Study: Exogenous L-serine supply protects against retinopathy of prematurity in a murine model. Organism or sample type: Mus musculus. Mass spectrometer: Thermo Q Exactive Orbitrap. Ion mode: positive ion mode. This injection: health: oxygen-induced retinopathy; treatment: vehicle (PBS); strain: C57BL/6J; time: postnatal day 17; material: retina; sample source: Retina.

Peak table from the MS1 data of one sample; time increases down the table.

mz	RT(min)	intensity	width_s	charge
171.1486	13.87	1.3e5	108	-
222.0283	13.87	1.0e5	25	-
444.0300	13.87	7.7e4	9	-
284.0316	13.87	7.3e4	28	-
249.0947	13.87	4.3e4	8	-
78.3462	13.87	2.4e4	20	-
122.0711	13.87	2.3e4	21	-
243.0732	13.89	9.3e4	14	-
268.1018	13.89	5.7e4	11	-
363.9974	13.89	4.7e4	28	-
88.0219	13.89	3.9e4	12	-
245.0558	13.89	3.4e4	10	-
342.0158	13.89	2.3e4	17	-
105.9537	13.91	4.5e4	56	-
104.0517	13.91	2.7e4	16	-
184.0288	14.00	2.5e5	8	-
246.1552	14.00	3.1e4	46	-
400.1468	14.02	7.2e4	23	-
250.0924	14.06	5.1e4	23	-
522.2012	14.06	2.2e4	12	-
527.1565	14.09	3.2e4	11	1
406.1443	14.09	2.4e4	17	-
262.1386	14.11	2.8e4	11	-
184.1185	14.20	1.6e5	12	1
188.0730	14.20	2.4e4	31	-
309.1367	14.20	2.3e4	33	-
184.0279	14.24	1.5e5	26	1
103.9554	14.26	5.5e4	12	-
276.1543	14.29	2.5e5	11	1
184.0258	14.31	5.5e4	10	-
156.1014	14.33	1.8e5	16	1
371.6029	14.36	1.3e5	8	2
742.1973	14.36	5.4e4	10	1
218.1491	14.36	3.2e4	37	-
456.1209	14.36	3.1e4	7	-
102.0916	14.36	2.9e4	79	-
136.0615	14.40	9.1e4	90	-
129.1021	14.45	3.8e4	87	-
218.1240	14.45	2.3e4	8	-
120.1019	14.47	1.6e5	29	-
241.1285	14.47	1.1e5	11	1
215.0154	14.47	5.3e4	92	-
184.0286	14.54	5.6e4	5	-
103.9554	14.54	5.3e4	15	-
219.1331	14.61	5.9e4	10	-
232.1396	14.63	3.5e4	19	-
190.1178	14.65	3.2e4	10	-
176.9610	14.72	7.8e4	111	-
218.9834	14.72	3.6e4	96	-
103.9554	14.74	6.0e4	14	-
103.9554	14.84	5.9e4	10	-
464.0803	14.88	1.9e5	8	1
537.0974	14.88	5.3e4	14	2
486.0617	14.88	2.3e4	8	-
126.0912	14.93	2.7e4	35	-
103.0868	15.00	2.5e4	22	-
103.9554	15.07	6.3e4	12	-
276.9198	15.14	2.3e4	73	-
106.0864	15.21	1.1e5	33	-
263.0368	15.21	6.1e4	64	-
254.9379	15.21	2.4e4	90	-
297.0213	15.23	3.0e4	49	-
205.1176	15.25	5.6e4	10	-
256.2625	15.30	1.2e5	333	-
256.9478	15.30	2.8e4	15	-
88.0510	15.32	2.9e4	109	-
160.1803	15.32	2.8e4	75	-
239.0005	15.35	2.2e5	61	-
290.1448	15.35	6.1e4	13	-
198.9427	15.35	2.6e4	94	-
262.1388	15.37	7.5e4	11	1
618.0712	15.37	3.8e4	28	-
103.9553	15.39	7.0e4	17	-
706.0801	15.42	2.5e4	29	-
263.0817	15.44	3.2e4	33	-
523.9967	15.44	2.2e4	17	-
220.9246	15.46	3.2e4	73	-
90.0917	15.49	1.1e5	24	-
128.9533	15.51	3.0e4	47	-
281.0473	15.53	1.3e5	60	-
247.1078	15.53	4.7e4	36	-
235.0600	15.53	3.0e4	58	-
142.9478	15.53	2.9e4	87	-
307.0265	15.53	2.4e4	44	-
349.0734	15.55	3.3e4	62	-
618.1971	15.55	2.5e4	27	-
304.1605	15.58	2.6e5	8	1
314.1689	15.58	2.3e4	9	-
306.0809	15.60	4.5e4	7	-
328.0628	15.60	4.0e4	5	-
617.9460	15.60	3.0e4	32	-
304.1231	15.62	3.6e4	15	-
240.0494	15.64	1.2e5	9	1
401.0489	15.64	8.3e4	10	-
322.1787	15.64	7.0e4	7	-
103.9554	15.64	6.8e4	21	-
338.3405	15.64	4.9e4	251	-
344.1723	15.64	4.9e4	7	-
681.0917	15.64	4.1e4	10	-
617.8216	15.64	2.6e4	20	2
